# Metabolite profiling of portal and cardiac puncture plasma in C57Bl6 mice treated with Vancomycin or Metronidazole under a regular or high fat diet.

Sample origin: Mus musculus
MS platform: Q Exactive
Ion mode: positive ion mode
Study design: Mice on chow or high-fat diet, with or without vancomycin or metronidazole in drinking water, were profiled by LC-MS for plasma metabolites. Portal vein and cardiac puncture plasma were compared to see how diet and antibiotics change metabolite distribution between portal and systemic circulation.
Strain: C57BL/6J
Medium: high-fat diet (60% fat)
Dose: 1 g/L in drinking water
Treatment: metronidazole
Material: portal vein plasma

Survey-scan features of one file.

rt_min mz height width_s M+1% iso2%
1.58 419.313 1.3e6 4 30 5
1.58 554.172 8.2e5 3 44 37
1.58 682.357 5.5e5 4 37 12
1.58 548.298 3.6e5 4 - -
1.58 144.981 3.5e5 3 - -
1.58 447.344 3.1e5 6 - -
1.58 146.979 2.5e5 3 - -
1.58 409.181 1.9e5 4 21 -
1.58 423.344 1.8e5 6 - -
1.58 531.271 4.4e5 3 37 -
1.58 247.131 3.7e5 4 - -
1.58 637.300 2.2e6 5 36 8
1.58 391.281 1.2e6 4 26 4
1.58 371.098 1.2e6 4 27 -
1.58 377.266 4.9e5 5 27 -
1.58 202.016 2.5e5 3 - -
1.58 473.315 1.9e5 3 - -
1.59 223.062 5.8e5 4 - -
1.59 463.128 3.5e5 3 44 23
1.59 297.080 3.3e5 3 - -
1.59 393.203 3.3e5 3 20 -
1.59 445.117 2.6e5 4 40 22
1.59 99.116 2.3e5 4 - -
1.59 480.154 2.0e5 3 - -
1.59 377.226 4.3e5 4 22 -
1.59 408.308 3.5e5 4 26 -
1.59 475.376 3.1e5 5 36 -
1.59 72.701 2.0e5 4 - -
1.59 190.070 1.6e5 3 - -
1.60 420.329 7.0e5 3 26 -
1.60 745.509 3.6e5 4 - -
1.60 353.118 3.4e5 4 18 18
1.60 487.412 1.7e5 4 - -
1.60 277.214 2.5e5 8 - -
1.60 405.370 2.2e5 4 31 -
1.60 385.232 2.0e5 3 26 -
1.60 469.363 2.0e5 2 31 -
1.60 443.334 1.7e5 4 - -
1.61 279.230 8.1e5 7 - -
1.61 433.330 5.7e5 6 - -
1.61 460.360 4.3e5 3 - -
1.61 446.345 3.7e5 4 - -
1.61 474.376 2.7e5 4 - -
1.61 461.396 2.3e5 4 28 -
1.61 447.381 2.1e5 5 - -
1.61 788.280 1.9e5 4 60 -
1.61 431.350 3.9e5 4 29 -
1.61 437.285 2.2e5 3 - -
1.62 172.114 1.3e6 5 9 -
1.62 746.499 3.3e5 3 41 -
1.62 345.254 1.9e5 3 - -
1.62 432.329 1.9e6 3 - -
1.62 415.303 1.7e6 3 21 3
1.62 204.086 6.5e5 6 - -
1.62 281.245 5.5e5 5 26 -
1.62 397.292 3.3e5 4 25 -
1.62 723.423 2.5e5 3 - -
1.62 222.096 2.5e5 7 - -
1.62 186.075 1.8e5 6 - -
1.62 263.235 1.6e5 5 - -
1.62 251.045 3.4e5 3 - -
1.62 283.261 2.1e5 3 - -
1.62 467.370 1.8e5 5 - -
1.63 718.467 2.6e6 4 41 13
1.63 512.283 7.8e5 3 30 -
1.63 182.080 6.9e5 3 10 -
1.63 430.313 4.2e5 3 33 -
1.63 337.141 4.2e5 3 20 -
1.63 418.314 4.0e5 3 - -
1.63 413.287 3.7e5 4 - -
1.63 532.382 3.5e5 4 30 -
1.63 313.141 3.1e5 3 - -
1.63 489.208 3.0e5 3 25 -
1.63 732.483 2.4e5 4 - -
1.63 207.173 2.2e5 6 - -
1.63 534.267 1.9e5 3 - -
1.63 467.224 1.8e5 3 - -
1.63 317.266 1.7e5 4 - -
1.63 506.236 1.5e6 3 26 6
1.63 149.023 1.3e6 6 10 -
1.63 279.157 1.3e6 3 16 -
1.63 223.168 1.1e6 5 - -
1.63 404.298 9.4e5 3 23 -
1.63 299.256 9.3e5 5 20 -
1.63 343.151 9.1e5 3 23 -
1.63 704.452 7.6e5 3 48 13
1.63 387.271 4.2e5 3 - -
1.63 518.366 4.0e5 5 35 -
1.63 360.178 3.9e5 3 23 -
1.63 205.085 3.8e5 3 - -
1.63 319.224 3.5e5 5 22 -
1.63 225.184 3.3e5 6 - -
1.63 668.250 3.2e5 3 39 -
1.63 251.199 3.1e5 6 - -
1.63 150.054 3.0e5 3 - -
1.63 401.287 2.9e5 4 - -
1.63 477.391 2.7e5 4 - -
1.63 469.386 2.5e5 5 36 -
1.63 618.416 2.3e5 3 51 -
1.63 289.235 2.0e5 3 - -
1.64 690.436 2.2e6 3 35 11
1.64 531.405 2.1e6 3 35 5
1.64 163.074 1.9e6 3 11 -
1.64 556.271 7.2e5 3 25 -
1.64 227.199 6.3e5 4 15 -
1.64 390.282 4.8e5 3 - -
1.64 373.256 4.6e5 3 17 -
1.64 297.240 4.2e5 5 - -
1.64 590.386 2.3e5 4 40 -
1.64 402.281 2.3e5 3 - -
1.64 461.361 2.3e5 7 - -
1.64 695.392 2.0e5 4 55 -
1.64 395.204 1.9e5 4 - -
1.64 294.204 1.9e5 2 - -
1.64 285.240 1.9e5 2 - -
1.64 459.380 1.8e5 4 - -
1.64 414.225 1.8e5 3 - -
1.64 519.402 1.7e5 4 - -
1.64 197.153 1.7e5 6 - -
1.64 353.136 1.6e5 3 - -
1.64 676.420 1.1e6 3 39 11
1.64 445.365 8.4e5 6 28 -
1.64 199.168 6.4e5 4 13 -
1.64 321.164 6.3e5 2 18 -
1.64 164.033 6.2e5 2 - -
1.64 116.052 4.3e5 4 - -
1.64 327.076 3.3e5 2 - -
1.64 171.137 2.4e5 5 - -
1.64 504.277 2.0e5 3 - -
1.64 505.353 1.9e5 5 - -
1.64 330.261 1.7e5 8 35 -
1.64 255.230 1.7e5 4 - -
1.64 446.236 1.6e5 3 - -
1.65 442.168 4.6e5 3 24 -
1.65 359.240 4.1e5 3 17 16
1.65 604.402 3.7e5 3 27 -
1.65 269.098 3.3e5 3 - -
1.65 269.246 2.9e5 3 - -
1.65 443.309 2.8e5 3 - -
1.65 264.052 2.1e5 3 - -
1.65 662.406 1.2e6 3 34 10
1.65 446.308 8.4e5 6 - -
1.65 376.267 3.7e5 4 - -
1.65 295.225 3.2e5 11 - -
1.65 521.417 2.7e5 5 42 -
1.65 224.171 1.7e5 5 - -
1.65 297.056 1.7e5 2 - -
1.65 419.240 1.6e5 2 - -
1.66 303.230 8.4e5 4 24 -
1.66 250.986 2.9e5 5 - -
1.66 149.059 2.2e5 4 - -
1.66 184.096 2.1e5 3 - -
1.66 327.229 2.1e5 4 - -
1.66 734.271 1.8e5 4 - -
1.66 221.152 7.7e5 5 - -
1.66 436.339 1.8e5 6 - -
1.66 648.390 6.8e5 4 39 10
1.66 455.297 4.9e5 4 28 -
1.66 460.295 4.6e5 1 - -
1.66 578.256 3.9e5 4 41 -
1.66 487.324 2.9e5 4 - -
1.66 447.311 2.2e5 5 - -
1.66 559.380 2.0e5 3 - -
1.66 562.356 1.9e5 5 - -
1.66 463.375 1.8e5 5 - -
1.67 473.308 2.1e6 3 23 -
1.67 666.613 9.0e5 3 46 13
1.67 634.375 6.4e5 4 35 -
1.67 504.350 6.2e5 4 - -
1.67 692.619 4.9e5 3 19 -
1.67 481.274 4.3e5 2 26 -
1.67 495.290 3.9e5 2 29 -
1.67 614.239 3.1e5 5 34 -
1.67 667.361 2.3e5 4 34 -
1.67 383.328 2.2e5 3 - -
1.67 653.346 2.1e5 1 - -
1.67 581.362 1.6e5 2 - -
1.67 385.344 3.1e5 4 29 -
1.68 459.292 2.4e6 4 - -
1.68 223.987 7.2e5 5 - -
1.68 441.282 6.1e5 3 25 -
1.68 161.132 4.5e5 3 - -
1.68 135.116 3.3e5 3 - -
1.68 121.101 1.9e5 3 - -
1.68 219.209 1.7e5 2 - -
1.68 553.332 2.6e6 3 32 8
1.68 576.407 1.9e6 3 30 8
1.68 502.241 1.0e6 4 34 -
1.68 243.209 2.7e5 3 - -
1.68 483.232 2.7e5 3 - -
1.68 165.090 2.6e5 8 - -
1.68 354.261 2.3e5 4 - -
1.68 147.116 2.2e5 3 - -
1.68 149.132 2.1e5 3 - -
1.68 203.178 1.9e5 2 - -
1.68 301.214 1.6e5 5 - -
1.69 391.282 2.0e6 3 27 -
1.69 373.271 1.1e6 3 32 -
1.69 175.147 2.8e5 3 - -
1.69 516.350 2.3e5 5 - -
1.69 545.365 2.1e5 3 - -
1.69 432.266 1.3e6 2 20 -
1.69 562.391 7.9e5 4 31 -
1.69 418.277 4.2e5 6 24 -
1.69 432.292 3.1e5 4 - -
1.69 355.261 3.1e5 2 29 -
1.69 502.262 2.1e5 7 - -
1.69 569.305 2.0e5 2 - -
1.69 607.347 1.6e5 2 - -
1.70 513.339 1.8e6 3 37 7
1.70 620.359 5.3e5 3 31 -
1.70 413.214 4.2e5 7 - -
1.70 502.334 4.0e5 5 31 -
1.70 479.259 1.6e5 3 - -
1.70 353.245 2.1e6 3 25 -
1.70 453.243 7.5e5 3 26 -
1.70 499.323 5.8e5 4 28 -
1.70 648.550 1.9e5 2 - -
1.70 546.360 1.7e5 2 - -
1.71 488.319 2.0e6 4 27 -
1.71 539.316 4.6e5 4 - -
1.71 320.204 3.6e5 5 - -
1.71 678.400 2.2e5 3 - -
1.71 592.328 2.1e5 3 - -
1.71 416.261 1.7e5 1 - -
1.71 335.234 1.7e5 2 - -
1.71 453.280 1.6e5 3 - -
1.71 465.243 1.2e6 4 28 -
1.71 180.101 3.6e5 3 - -
1.71 606.344 2.8e5 4 - -
1.71 325.250 2.6e5 3 - -
1.71 503.319 2.4e6 3 27 -
1.71 439.227 2.1e6 3 24 -
1.71 277.126 1.9e6 5 - -
1.71 413.250 1.8e6 4 28 -
1.71 474.303 1.6e6 4 26 -
1.71 458.271 1.4e6 3 24 -
1.71 317.193 1.1e6 5 19 -
1.71 334.220 1.1e6 4 21 -
1.71 431.297 9.7e5 4 - -
1.71 517.334 7.8e5 4 47 -
1.71 394.223 5.8e5 4 - -
1.71 345.225 5.8e5 4 - -
1.71 362.251 4.9e5 6 - -
1.71 203.090 4.8e5 4 - -
1.71 449.146 3.8e5 4 - -
1.71 157.049 3.2e5 5 - -
1.71 390.245 3.0e5 4 - -
1.71 541.275 2.1e5 2 - -
1.72 646.535 7.4e5 3 52 -
1.72 649.627 5.4e5 4 - -
1.72 331.209 5.0e5 5 - -
1.72 348.235 3.8e5 5 - -
1.72 219.194 2.3e5 5 - -
1.72 655.271 2.2e5 5 58 -
1.72 524.246 1.7e5 2 - -
1.72 463.228 1.7e5 3 - -
1.72 522.236 3.3e5 4 - -
1.72 632.628 1.9e5 3 - -
1.73 489.303 2.0e6 4 28 -
1.73 511.285 1.1e6 4 29 -
1.73 425.212 1.0e6 3 27 -
1.73 650.639 7.5e5 4 53 -
1.73 306.189 7.4e5 4 - -
1.73 451.227 6.9e5 3 26 -
1.73 399.271 4.5e5 4 - -
1.73 374.251 3.7e5 4 - -
1.73 345.261 1.7e5 4 - -
1.73 385.219 1.7e6 3 20 -
1.73 437.212 7.6e5 5 27 -
1.73 418.173 6.9e5 5 46 -
1.73 331.245 4.8e5 4 - -
1.73 313.235 4.3e5 4 - -
1.73 404.260 2.8e5 6 - -
1.73 301.152 1.6e5 3 - -
1.74 471.292 2.1e6 4 26 -
1.74 497.269 1.5e6 4 27 -
1.74 256.189 1.3e6 3 - -
1.74 648.624 1.3e6 4 - -
1.74 385.255 7.4e5 3 16 -
1.74 430.239 6.6e5 3 - -
1.74 315.131 6.4e5 5 18 -
1.74 411.234 3.9e5 5 31 -
1.74 294.152 3.3e5 5 - -
1.74 278.130 2.6e5 5 - -
1.74 618.613 1.9e5 2 - -
1.74 98.984 1.7e5 3 - -
1.74 415.266 1.5e5 2 - -
1.74 267.170 2.1e6 3 14 -
1.74 317.230 1.7e6 3 16 -
1.74 420.293 1.1e6 3 21 -
1.74 299.219 1.0e6 4 21 -
1.74 371.204 8.9e5 3 22 -
1.74 411.196 8.5e5 3 23 -
1.74 636.624 5.7e5 3 43 -
1.74 388.157 5.3e5 4 - -
1.74 388.266 3.8e5 4 - -
1.74 397.219 3.8e5 5 - -
1.74 646.608 3.6e5 3 36 -
1.74 630.613 3.6e5 3 45 -
1.74 265.102 3.1e5 3 - -
1.74 343.126 2.9e5 4 - -
1.74 238.179 2.8e5 4 - -
1.74 620.592 2.5e5 3 - -
1.74 372.153 2.1e5 4 - -
1.74 273.215 2.0e5 3 - -
1.74 101.059 1.8e5 4 - -
1.74 371.131 1.7e5 2 - -
1.75 156.137 8.5e5 3 - -
1.75 425.249 4.3e5 5 - -
1.75 253.178 4.0e5 4 - -
1.75 397.180 3.7e5 2 - -
1.75 174.148 2.5e5 3 - -
1.75 634.608 2.1e5 3 - -
1.75 604.598 2.0e5 3 - -
1.75 302.230 2.0e5 6 - -
1.75 375.199 1.5e6 3 19 -
1.75 462.275 3.3e5 3 - -
1.75 211.108 3.3e5 3 - -
1.75 230.173 2.5e5 3 - -
1.75 455.260 1.8e5 2 - -
1.75 249.183 1.6e5 1 - -
1.75 406.277 1.5e6 2 19 -
1.75 371.240 1.1e6 3 16 -
1.75 622.608 6.6e5 3 51 -
1.75 371.276 4.9e5 3 - -
1.75 279.111 3.7e5 4 - -
1.75 129.090 3.4e5 5 - -
1.75 195.137 3.1e5 3 - -
1.75 357.188 2.9e5 3 - -
1.75 217.142 2.9e5 4 - -
1.75 401.338 2.8e5 3 - -
1.75 383.165 2.4e5 2 - -
1.75 255.194 2.3e5 4 - -
1.75 309.204 1.6e5 5 - -
1.76 432.189 1.8e6 3 33 -
1.76 346.220 1.6e6 5 22 -
1.76 483.253 1.2e6 4 - -
1.76 361.183 1.1e6 3 20 -
1.76 389.250 9.8e5 3 - -
1.76 246.168 6.4e5 5 - -
1.76 423.196 6.0e5 5 - -
1.76 273.204 5.7e5 3 - -
1.76 203.127 4.2e5 4 - -
1.76 139.111 3.9e5 4 - -
1.76 416.224 2.6e5 2 - -
1.76 269.209 2.4e5 5 - -
1.76 441.245 2.3e5 6 - -
1.76 311.219 2.3e5 4 - -
1.76 265.178 2.2e5 4 - -
1.76 560.229 1.9e5 2 - -
1.76 387.235 1.7e5 3 - -
1.76 447.256 1.7e6 3 21 -
1.76 332.204 1.5e6 3 14 -
1.76 218.137 1.5e6 6 15 -
1.76 378.209 1.4e6 3 25 -
1.76 315.178 8.3e5 6 24 -
1.76 357.224 7.5e5 3 - -
1.76 304.173 6.2e5 6 - -
1.76 375.235 6.2e5 4 - -
1.76 178.085 5.7e5 3 - -
1.76 325.197 4.4e5 5 - -
1.76 364.230 4.2e5 5 - -
1.76 210.148 4.2e5 3 - -
1.76 306.225 4.0e5 4 - -
1.76 242.173 3.5e5 4 - -
1.76 144.981 3.0e5 3 - -
1.76 383.203 2.8e5 6 - -
1.76 286.199 2.2e5 4 - -
1.76 152.106 2.0e5 4 - -
1.76 113.059 1.9e5 4 - -
1.76 124.111 1.7e5 3 - -
1.77 329.147 1.5e6 5 - -
1.77 155.106 1.1e6 10 - -
1.77 358.219 8.0e5 5 18 -
1.77 392.261 7.4e5 3 24 -
1.77 272.184 5.2e5 5 - -
1.77 375.271 5.0e5 3 - -
1.77 115.075 4.7e5 4 - -
1.77 327.214 4.5e5 4 - -
1.77 476.283 3.8e5 2 - -
1.77 666.634 3.5e5 2 - -
1.77 333.188 2.9e5 3 - -
1.77 157.121 2.8e5 6 - -
1.77 249.147 2.8e5 5 - -
1.77 132.044 2.4e5 2 - -
1.77 302.193 1.8e5 2 - -
1.77 170.117 1.6e5 1 - -
1.77 241.178 2.2e6 5 - -
1.77 390.209 1.6e6 3 27 -
1.77 469.238 1.6e6 4 23 -
1.77 276.215 1.1e6 4 - -
1.77 318.188 1.0e6 4 - -
1.77 350.214 9.2e5 4 - -
1.77 357.261 7.6e5 3 23 -
1.77 228.158 7.5e5 3 - -
1.77 301.162 6.8e5 4 - -
1.77 185.116 6.2e5 8 - -
1.77 406.313 5.8e5 4 - -
1.77 185.127 5.4e5 2 - -
